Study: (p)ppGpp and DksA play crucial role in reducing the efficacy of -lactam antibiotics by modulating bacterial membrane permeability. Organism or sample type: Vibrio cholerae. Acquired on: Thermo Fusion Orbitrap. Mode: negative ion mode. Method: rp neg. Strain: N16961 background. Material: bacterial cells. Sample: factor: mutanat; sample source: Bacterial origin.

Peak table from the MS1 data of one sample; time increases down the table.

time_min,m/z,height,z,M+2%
6.69,207.9186,1.6e4,-,-
6.69,435.9060,3.0e3,-,-
6.72,311.1590,2.1e4,-,-
6.72,199.0976,6.4e3,-,-
6.72,159.1025,5.8e3,-,-
6.72,135.0311,4.8e3,-,-
6.72,173.1182,4.8e3,-,-
6.75,159.0662,3.1e4,-,-
6.75,362.1722,7.0e3,-,-
6.75,286.1774,5.4e3,-,-
6.75,150.9468,4.8e3,-,-
6.75,536.8844,4.5e3,-,-
6.75,232.9446,4.2e3,-,-
6.75,185.8657,3.8e3,-,-
6.75,191.9306,3.6e3,-,-
6.75,244.9717,3.4e3,-,-
6.75,729.2317,2.7e3,-,-
6.78,136.8630,6.7e3,-,-
6.78,667.8585,3.9e3,-,-
6.78,88.9879,3.6e3,-,-
6.78,385.8737,3.0e3,-,-
6.81,201.1132,4.6e3,-,-
6.81,269.8452,3.7e3,-,-
6.81,383.8653,3.4e3,-,-
6.81,245.8931,3.3e3,-,-
6.81,456.8615,3.2e3,-,-
6.81,464.8788,2.9e3,-,-
6.84,100.9334,3.3e4,-,-
6.84,271.8351,4.7e3,-,-
6.84,119.9074,4.1e3,-,-
6.84,485.8872,3.8e3,-,-
6.84,205.9358,3.2e3,-,-
6.87,157.0505,1.3e4,-,-
6.87,548.8740,5.0e3,-,-
6.87,155.0712,4.8e3,-,-
6.87,222.9503,4.5e3,-,-
6.87,203.9368,4.5e3,-,-
6.87,233.0043,3.7e3,-,-
6.87,589.8423,3.3e3,-,-
6.87,164.9474,2.9e3,-,-
6.90,344.1829,3.0e4,-,-
6.90,90.9931,1.8e4,-,-
6.90,91.0141,1.7e4,-,-
6.90,91.2348,8.6e3,-,-
6.90,243.9471,5.0e3,-,-
6.90,176.9603,4.6e3,-,-
6.90,127.8701,3.9e3,-,-
6.90,615.8441,3.7e3,-,-
6.93,572.8520,5.9e3,-,-
6.93,234.9119,4.0e3,-,-
6.93,507.8759,3.5e3,-,-
6.93,622.1197,3.4e3,-,-
6.93,141.0186,3.1e3,-,-
6.96,230.9559,2.1e4,-,-
6.96,154.0144,1.4e4,-,-
6.96,388.8740,3.3e3,-,-
6.96,223.8396,3.3e3,-,-
6.99,179.9362,4.3e3,-,-
6.99,206.9217,3.2e3,-,-
6.99,215.1290,3.2e3,-,-
6.99,617.2252,3.0e3,-,-
7.02,91.0144,1.7e4,-,-
7.02,516.2677,1.0e4,-,-
7.02,476.8745,4.0e3,-,-
7.02,387.8768,4.0e3,-,-
7.02,398.8869,3.3e3,-,-
7.02,365.8878,3.2e3,-,-
7.05,438.8742,4.3e3,-,-
7.05,76.9878,4.2e3,-,-
7.08,165.0192,2.5e4,-,-
7.08,415.2200,4.6e3,-,-
7.08,151.0399,4.2e3,-,-
7.08,272.9122,3.8e3,-,-
7.08,330.9208,3.1e3,-,-
7.10,174.8289,5.3e3,-,-
7.10,289.9344,5.2e3,-,-
7.10,456.8614,4.9e3,-,-
7.10,216.8771,4.2e3,-,-
7.10,464.8787,3.9e3,-,-
7.13,330.2036,2.9e4,-,-
7.13,192.9589,5.9e3,-,-
7.13,73.0293,4.9e3,-,-
7.13,307.8562,4.4e3,-,-
7.13,269.2124,3.7e3,-,-
7.13,139.0399,2.9e3,-,-
7.16,401.2408,2.5e4,-,-
7.16,168.8362,1.7e4,-,-
7.16,159.9819,4.0e3,-,-
7.16,256.8934,3.4e3,-,-
7.19,207.0122,2.8e4,-,-
7.19,168.9893,2.3e4,-,-
7.19,184.9159,3.9e3,-,-
7.19,512.8786,3.5e3,-,-
7.19,254.9266,3.0e3,-,-
7.22,225.9267,8.1e3,-,-
7.22,182.8966,5.0e3,-,-
7.22,135.0311,4.7e3,-,-
7.22,270.9710,4.2e3,-,-
7.22,152.9968,3.3e3,-,-
7.22,200.9196,3.1e3,-,-
